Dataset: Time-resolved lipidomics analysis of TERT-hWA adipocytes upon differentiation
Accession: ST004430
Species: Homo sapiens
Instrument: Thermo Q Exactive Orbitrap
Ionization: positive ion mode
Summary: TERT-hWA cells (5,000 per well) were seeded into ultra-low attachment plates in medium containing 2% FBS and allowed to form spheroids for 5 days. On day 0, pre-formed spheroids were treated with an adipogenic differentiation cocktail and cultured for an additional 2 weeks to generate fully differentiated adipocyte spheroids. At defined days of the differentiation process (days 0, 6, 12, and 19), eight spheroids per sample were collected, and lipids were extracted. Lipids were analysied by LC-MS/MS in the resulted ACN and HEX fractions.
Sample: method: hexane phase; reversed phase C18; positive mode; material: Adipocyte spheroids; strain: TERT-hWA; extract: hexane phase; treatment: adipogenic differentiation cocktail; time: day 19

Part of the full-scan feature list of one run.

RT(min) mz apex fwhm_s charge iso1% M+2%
25.89 339.1419 4.4e4 29 - - -
25.93 583.3783 5.3e4 101 - - -
25.93 281.2108 4.1e4 29 - - -
25.98 410.9402 4.6e4 19 - - -
25.98 680.8671 4.5e4 42 - - -
26.02 317.1942 5.0e4 109 - - -
26.02 283.1156 4.9e4 24 - - -
26.06 352.2340 4.9e4 93 - - -
26.06 297.1688 4.9e4 69 - - -
26.11 336.5680 6.4e4 80 - - -
26.11 258.2069 3.9e4 13 - - -
26.15 385.1543 5.4e4 255 - - -
26.15 497.3983 5.3e4 37 - - -
26.15 389.3464 5.1e4 82 - - -
26.15 378.2130 4.3e4 45 - - -
26.15 567.5741 4.2e4 42 - - -
26.15 322.8687 3.8e4 16 - - -
26.15 477.9063 3.6e4 24 - - -
26.20 385.2921 5.2e4 67 - - -
26.20 272.2224 5.0e4 152 - - -
26.20 271.1896 4.8e4 178 - - -
26.20 368.2650 4.5e4 24 - - -
26.20 355.2896 4.4e4 19 - - -
26.24 504.8486 6.7e4 189 - - -
26.24 311.2203 4.8e4 88 - - -
26.24 300.2537 4.4e4 50 - - -
26.28 761.2219 4.8e4 34 - - -
26.28 287.1473 3.9e4 19 - - -
26.33 555.4662 5.2e4 66 - - -
26.33 670.8383 4.8e4 154 - - -
26.33 326.3420 4.5e4 40 - - -
26.33 361.8564 4.5e4 37 - - -
26.33 343.1732 3.9e4 29 - - -
26.37 355.2821 4.8e4 24 - - -
26.37 309.1678 4.6e4 61 - - -
26.42 255.2320 1.6e5 1130 - - -
26.46 356.3890 4.7e4 24 - - -
26.51 365.3460 4.2e4 26 - - -
26.51 339.1418 4.0e4 16 - - -
26.55 672.5256 4.5e4 13 - - -
26.59 263.9355 4.9e4 13 - - -
26.59 568.3257 4.1e4 69 - - -
26.64 323.1470 4.8e4 181 - - -
26.64 468.8727 4.6e4 11 - - -
26.68 602.8507 7.1e4 232 - - -
26.68 311.2947 4.4e4 29 - - -
26.68 317.1362 4.4e4 50 - - -
26.68 330.2641 4.3e4 74 - - -
26.68 409.9182 4.2e4 37 - - -
26.73 772.2744 7.1e4 767 - - -
26.73 304.1758 4.9e4 37 - - -
26.81 353.2298 4.1e4 19 - - -
26.81 288.2536 3.9e4 26 - - -
26.86 594.6023 6.7e4 279 - - -
26.86 821.7433 4.6e4 42 - - -
26.86 363.3109 4.4e4 66 - - -
26.86 601.4719 3.8e4 37 - - -
26.90 648.4631 1.6e5 282 - - -
26.90 318.1911 8.9e4 1055 - - -
26.95 351.9123 2.0e5 215 - - -
26.95 419.3522 5.3e4 72 - - -
26.95 832.2416 5.3e4 135 - - -
26.95 538.1451 4.7e4 32 - - -
26.95 391.2582 4.6e4 162 - - -
26.95 291.1942 4.6e4 40 - - -
26.99 516.4269 7.7e4 428 - - -
26.99 300.2169 5.1e4 37 - - -
26.99 295.2632 4.7e4 101 - - -
26.99 365.3462 3.9e4 19 - - -
27.03 385.2741 2.8e5 729 - - -
27.03 253.1800 1.3e5 724 - - -
27.03 415.8779 5.9e4 260 - - -
27.03 305.1724 5.4e4 114 - - -
27.03 339.1418 5.3e4 170 - - -
27.03 283.1755 5.3e4 135 - - -
27.03 519.3606 5.3e4 103 - - -
27.03 429.8438 5.2e4 175 - - -
27.03 539.5426 5.1e4 88 - - -
27.03 702.5369 4.7e4 40 - - -
27.03 498.4006 4.3e4 37 - - -
27.08 260.1859 1.5e5 729 - - -
27.08 279.2320 1.3e5 950 - - -
27.08 411.1725 1.3e5 721 - - -
27.08 332.2064 9.4e4 721 - - -
27.08 319.2845 6.6e4 473 - - -
27.08 638.6569 6.4e4 590 - - -
27.08 293.8687 4.8e4 48 - - -
27.08 327.1784 4.5e4 61 - - -
27.08 823.7587 4.4e4 40 - - -
27.08 304.3002 4.4e4 16 - - -
27.12 758.2224 1.6e5 788 - - -
27.12 687.2021 9.2e4 780 - - -
27.12 359.8592 8.0e4 641 - - -
27.12 295.2121 7.7e4 608 - - -
27.12 332.8972 7.1e4 428 - - -
27.12 754.3383 6.1e4 159 - - -
27.12 316.2121 6.0e4 178 - - -
27.12 341.0940 5.2e4 48 - - -
27.12 309.1677 4.3e4 32 - - -
27.17 698.2558 2.2e5 786 - - -
27.17 700.2555 1.0e5 719 - - -
27.17 562.5206 9.1e4 543 - - -
27.17 264.9101 8.4e4 369 - - -
27.17 332.8402 7.4e4 556 - - -
27.17 334.8373 6.9e4 518 - - -
27.17 380.8273 6.6e4 149 - - -
27.17 520.4373 5.7e4 281 - - -
27.17 773.2755 5.6e4 372 - - -
27.17 311.2203 5.5e4 143 - - -
27.21 613.1834 9.4e4 716 - - -
27.21 476.4188 7.1e4 398 - - -
27.21 504.8499 5.8e4 56 - - -
27.21 493.4450 5.6e4 175 - - -
27.21 264.8528 5.6e4 186 - - -
27.21 341.3055 4.2e4 32 - - -
27.26 251.0470 3.0e5 719 1 16 -
27.26 546.3435 1.7e5 729 - - -
27.26 356.2794 1.2e5 721 - - -
27.26 365.9192 1.1e5 175 - - -
27.26 263.6846 1.1e5 125 - - -
27.26 626.2373 9.0e4 705 - - -
27.26 666.6880 7.5e4 328 - - -
27.26 321.2407 7.2e4 398 - - -
27.26 330.3006 5.9e4 622 - - -
27.26 766.5819 5.0e4 19 - - -
27.26 254.8239 4.5e4 29 - - -
27.26 277.2159 4.3e4 37 - - -
27.26 267.2686 4.3e4 40 - - -
27.26 363.3109 4.1e4 13 - - -
27.30 459.3027 2.0e5 794 - - -
27.30 265.2165 1.5e5 716 - - -
27.30 384.3472 5.3e4 119 - - -
27.30 284.2223 5.0e4 93 - - -
27.30 539.1646 4.7e4 53 - - -
27.34 352.2479 1.3e5 665 - - -
27.34 600.4686 1.3e5 1213 - - -
27.34 326.2688 7.8e4 508 - - -
27.34 667.9513 7.1e4 128 - - -
27.34 378.8305 6.7e4 143 - - -
27.34 334.4790 5.7e4 48 - - -
27.34 297.2791 5.4e4 316 - - -
27.34 483.8656 4.7e4 50 - - -
27.34 389.1122 4.5e4 24 - - -
27.34 529.4622 4.5e4 50 - - -
27.34 432.2811 4.2e4 19 - - -
27.34 688.2007 4.0e4 16 - - -
27.39 297.2425 2.8e5 985 1 19 -
27.39 475.4154 2.0e5 444 - - -
27.39 420.3197 1.7e5 654 - - -
27.39 433.3318 1.4e5 465 - - -
27.39 256.8508 1.1e5 415 - - -
27.39 531.4780 9.9e4 374 - - -
27.39 446.3054 7.6e4 74 - - -
27.39 303.2896 6.8e4 616 - - -
27.39 266.8499 6.1e4 69 - - -
27.39 295.1156 6.0e4 284 - - -
27.39 281.2109 4.9e4 109 - - -
27.39 701.2555 4.7e4 80 - - -
27.39 407.8464 4.7e4 82 - - -
27.39 307.1895 4.6e4 34 - - -
27.39 374.3268 4.5e4 32 - - -
27.43 289.9318 1.7e5 313 - - -
27.43 319.2247 1.4e5 662 - - -
27.43 256.2637 1.4e5 1012 - - -
27.43 347.8904 1.1e5 191 - - -
27.43 469.3934 8.7e4 1057 - - -
27.43 322.8686 8.1e4 263 - - -
27.43 283.8400 7.8e4 175 - - -
27.43 293.2095 7.1e4 686 - - -
27.43 385.1543 5.5e4 82 - - -
27.43 500.2437 5.2e4 106 - - -
27.43 286.2017 5.0e4 324 - - -
27.43 551.5149 4.8e4 19 - - -
27.48 385.7757 7.9e4 613 - - -
27.48 299.2582 7.8e4 899 - - -
27.48 268.1992 6.3e4 356 - - -
27.48 336.2020 6.1e4 239 - - -
27.48 377.2690 5.5e4 104 - - -
27.48 464.2925 5.5e4 37 - - -
27.48 278.2693 5.3e4 170 - - -
27.48 257.2114 5.0e4 103 - - -
27.48 555.4664 4.2e4 24 - - -
27.52 512.4164 2.5e5 1159 - - -
27.52 527.3655 1.9e5 234 - - -
27.52 445.6367 1.6e5 127 - - -
27.52 257.1907 9.9e4 513 - - -
27.52 291.8716 8.1e4 428 - - -
27.52 256.8209 6.1e4 106 - - -
27.57 315.2533 1.2e5 716 - - -
27.57 304.3001 5.5e4 183 - - -
27.57 849.7741 5.5e4 74 - - -
27.57 371.1015 5.4e4 210 - - -
27.57 272.2224 5.4e4 220 - - -
27.61 251.0005 1.8e5 649 - - -
27.61 403.2330 1.3e5 1007 - - -
27.61 293.1732 9.5e4 646 - - -
27.61 458.8441 5.2e4 98 - - -
27.61 416.3741 5.2e4 58 - - -
27.61 583.3783 4.9e4 27 - - -
27.61 387.1361 4.7e4 19 - - -
27.61 702.5366 4.6e4 29 - - -
27.65 493.4089 1.4e5 716 - - -
27.65 445.9711 1.3e5 151 - - -
27.65 281.8429 9.7e4 133 - - -
27.65 278.1317 6.9e4 597 - - -
27.65 548.8767 6.3e4 183 - - -
27.65 317.1362 5.2e4 34 - - -
27.65 279.1942 4.2e4 80 - - -
27.70 479.3935 8.4e4 710 - - -
27.70 357.1470 8.1e4 467 - - -
27.70 362.7594 7.0e4 611 - - -
27.70 463.1314 6.1e4 257 - - -
27.70 330.2639 5.4e4 35 - - -
27.70 419.3520 4.9e4 24 - - -
27.70 328.2484 4.2e4 80 - - -
27.74 269.1744 9.5e4 778 - - -
27.74 536.8034 4.8e4 13 - - -
27.79 255.1594 2.1e5 737 - - -
27.79 314.1962 1.4e5 721 - - -
27.79 380.2798 1.3e5 710 - - -
27.79 265.1801 1.0e5 718 - - -
27.79 366.2529 8.5e4 178 - - -
27.79 460.3063 7.2e4 538 - - -
27.79 415.3167 6.6e4 82 - - -
27.79 601.4716 4.2e4 64 - - -
27.79 414.1837 4.0e4 16 - - -
27.83 548.3758 1.0e5 228 - - -
27.83 405.8493 7.2e4 194 - - -
27.83 390.8560 5.7e4 178 - - -
27.83 464.2928 5.2e4 45 - - -
27.83 356.3890 5.1e4 77 - - -
27.83 498.4006 4.7e4 34 - - -
27.83 254.8241 4.4e4 19 - - -
27.83 280.1756 4.3e4 16 - - -
27.83 538.8004 4.3e4 35 - - -
27.88 328.0817 1.8e5 673 - - -
27.88 492.4419 1.8e5 364 - - -
27.88 372.3196 1.5e5 724 - - -
27.88 552.1975 9.6e4 783 1 51 -
27.88 260.1940 9.2e4 705 - - -
27.88 371.1628 8.8e4 422 - - -
27.88 448.3510 8.4e4 646 - - -
27.88 400.2335 8.3e4 708 - - -
27.88 368.2647 5.3e4 199 - - -
27.88 365.3459 4.4e4 48 - - -
27.92 504.3483 9.1e4 268 - - -
27.92 277.1418 8.3e4 641 - - -
27.92 284.2222 5.0e4 85 - - -
27.96 363.2526 1.3e5 662 - - -
27.96 271.1897 5.3e4 354 - - -
27.96 332.3315 5.0e4 45 - - -
27.96 362.2272 4.7e4 98 - - -
27.96 369.2976 4.0e4 19 - - -
28.01 450.3583 1.2e5 597 - - -
28.01 441.7884 1.0e5 1028 - - -
28.01 336.5680 7.7e4 175 - - -
28.01 320.2434 6.3e4 393 - - -
28.01 297.1690 5.4e4 297 - - -
28.05 262.9129 2.2e5 369 - - -
28.05 432.2812 5.2e4 130 - - -
28.05 277.1781 5.0e4 236 - - -
28.10 765.5782 1.5e5 786 - - -
28.10 406.7859 7.3e4 244 - - -
28.10 470.3335 4.7e4 29 - - -
28.14 422.2902 5.8e4 417 - - -
28.14 504.8504 5.7e4 29 - - -
28.14 336.9025 5.1e4 67 - - -
28.14 392.7959 4.9e4 37 - - -
28.14 429.3194 4.4e4 37 - - -
28.14 291.1943 4.2e4 40 - - -
28.18 389.3463 6.7e4 279 - - -
28.18 374.3268 4.5e4 80 - - -
28.23 335.2214 1.0e5 718 - - -
28.23 326.3420 5.5e4 220 - - -
28.27 428.1992 1.1e5 783 - - -
28.27 456.8473 7.1e4 433 - - -
28.27 257.0998 6.6e4 608 - - -
28.27 434.7807 6.6e4 428 - - -
28.27 297.1313 5.4e4 398 - - -
28.27 399.3473 4.9e4 35 - - -
28.27 567.5741 4.0e4 27 - - -
28.27 287.1475 3.6e4 19 - - -
28.32 294.1550 1.4e5 724 - - -
28.32 272.1859 1.4e5 727 - - -
28.32 272.1494 1.2e5 721 - - -
28.36 399.2298 2.6e5 794 - - -
28.36 380.3374 2.5e5 1213 - - -
28.36 414.3133 1.8e5 718 - - -
28.36 320.8715 1.2e5 242 - - -
28.36 338.2691 1.1e5 497 - - -
28.36 308.2072 5.8e4 369 - - -
28.36 295.2632 5.3e4 24 - - -
28.36 309.1313 5.1e4 53 - - -
28.36 300.2169 4.7e4 101 - - -
28.36 286.2743 3.9e4 29 - - -
28.41 478.3899 2.3e5 724 - - -
28.41 386.1517 9.8e4 724 - - -
28.41 388.8593 8.2e4 356 - - -
28.41 386.9190 8.1e4 295 - - -
28.41 352.2339 6.0e4 366 - - -
28.41 277.2158 4.6e4 53 - - -
28.45 275.2584 2.3e5 721 1 17 -
28.45 646.4601 7.7e4 624 - - -
28.45 323.1469 5.3e4 16 - - -
28.49 286.2015 5.4e4 67 - - -
28.49 551.5150 4.9e4 72 - - -
28.49 317.1944 4.4e4 16 - - -
28.54 349.2369 6.0e4 255 - - -
28.54 310.2004 5.7e4 130 - - -
28.54 585.3761 5.7e4 244 - - -
28.54 258.1704 5.4e4 345 - - -
28.54 341.3052 4.5e4 29 - - -
28.54 353.2668 3.8e4 27 - - -
28.58 273.1849 2.4e5 662 1 27 -
28.58 538.1452 5.0e4 56 - - -
28.58 682.8068 4.6e4 19 - - -
28.63 288.1807 6.7e4 605 - - -
28.63 437.3464 5.8e4 61 - - -
28.63 379.2529 5.6e4 258 - - -
28.63 303.9851 5.4e4 19 - - -
28.63 420.9686 4.2e4 24 - - -
28.67 285.2059 4.2e4 24 - - -
28.72 330.1701 5.5e4 279 - - -
28.72 267.2686 4.4e4 24 - - -
28.76 439.3828 1.5e5 1162 - - -
28.76 464.2928 4.4e4 19 - - -
28.76 766.5817 3.8e4 24 - - -
28.76 345.8977 3.7e4 32 - - -
28.81 332.0058 7.1e4 622 - - -
28.81 832.2412 4.8e4 64 - - -
28.81 364.2335 4.7e4 37 - - -
28.85 357.9192 6.9e4 441 - - -
28.85 485.3597 5.8e4 133 - - -
28.90 305.2529 1.4e5 548 - - -
28.90 446.3052 5.9e4 40 - - -
28.90 402.3583 5.8e4 117 - - -
28.90 363.3109 5.4e4 167 - - -
28.90 601.4720 5.3e4 35 - - -
28.90 384.3474 5.3e4 74 - - -
28.90 332.3314 4.9e4 51 - - -
28.90 356.3889 4.7e4 24 - - -
28.90 497.8315 4.7e4 16 - - -
28.90 279.1941 4.6e4 45 - - -
28.94 317.1361 4.2e4 19 - - -
28.98 470.2463 8.2e4 716 - - -
28.98 493.8944 4.3e4 11 - - -
28.98 369.2976 4.3e4 77 - - -
29.03 614.4843 1.7e5 1151 - - -
29.03 370.1290 1.2e5 705 - - -
29.03 281.2110 4.9e4 43 - - -
29.03 701.2557 4.8e4 69 - - -
29.07 285.9648 8.3e4 449 - - -
29.07 513.3716 8.3e4 586 - - -
29.07 283.1155 6.0e4 380 - - -
29.07 483.8656 4.9e4 85 - - -
29.07 362.2270 4.0e4 16 - - -
29.12 283.1754 6.0e4 285 - - -
29.12 295.2633 4.5e4 21 - - -
29.12 387.1361 4.2e4 85 - - -
29.16 366.2643 1.0e5 716 - - -
29.16 399.3473 5.4e4 16 - - -
29.16 667.9514 5.3e4 13 - - -
29.16 291.1942 4.5e4 48 - - -
29.21 341.2671 4.7e4 37 - - -
29.21 553.1985 4.6e4 16 - - -
29.21 280.1756 4.5e4 27 - - -
29.25 251.2005 1.5e5 721 - - -
29.25 270.2793 1.1e5 1208 - - -
29.25 560.5215 4.4e4 37 - - -
29.25 309.1313 4.3e4 59 - - -
29.29 478.1788 7.6e4 654 - - -
29.29 321.2057 6.0e4 444 - - -
29.29 311.2947 5.0e4 32 - - -
29.29 519.3605 4.9e4 13 - - -
29.29 391.2582 4.5e4 37 - - -
29.29 458.8440 4.4e4 98 - - -
29.34 251.1269 1.0e5 675 - - -
29.34 504.8503 6.2e4 16 - - -
29.34 416.3741 5.6e4 96 - - -
29.34 408.3326 4.8e4 24 - - -
29.34 288.2536 4.0e4 21 - - -
29.38 415.3166 5.3e4 154 - - -
29.43 262.0506 1.8e5 367 - - -
29.43 400.8846 6.0e4 422 - - -
29.43 820.7401 5.0e4 29 - - -
29.47 302.1964 1.6e5 1192 - - -
29.47 363.2312 5.3e4 218 - - -
29.47 371.1015 4.4e4 29 - - -
29.47 362.2161 4.3e4 21 - - -
29.47 281.2107 4.3e4 19 - - -
29.47 409.9181 4.2e4 32 - - -
29.51 615.4880 6.7e4 567 - - -
29.51 356.3891 4.4e4 19 - - -
29.56 751.5625 5.7e4 234 - - -
29.56 377.2688 5.2e4 40 - - -
29.60 292.2848 1.3e5 743 - - -
29.60 400.2975 8.5e4 705 - - -
29.60 255.1208 5.9e4 581 - - -
29.60 736.5435 4.5e4 37 - - -
29.65 437.3463 6.1e4 218 - - -
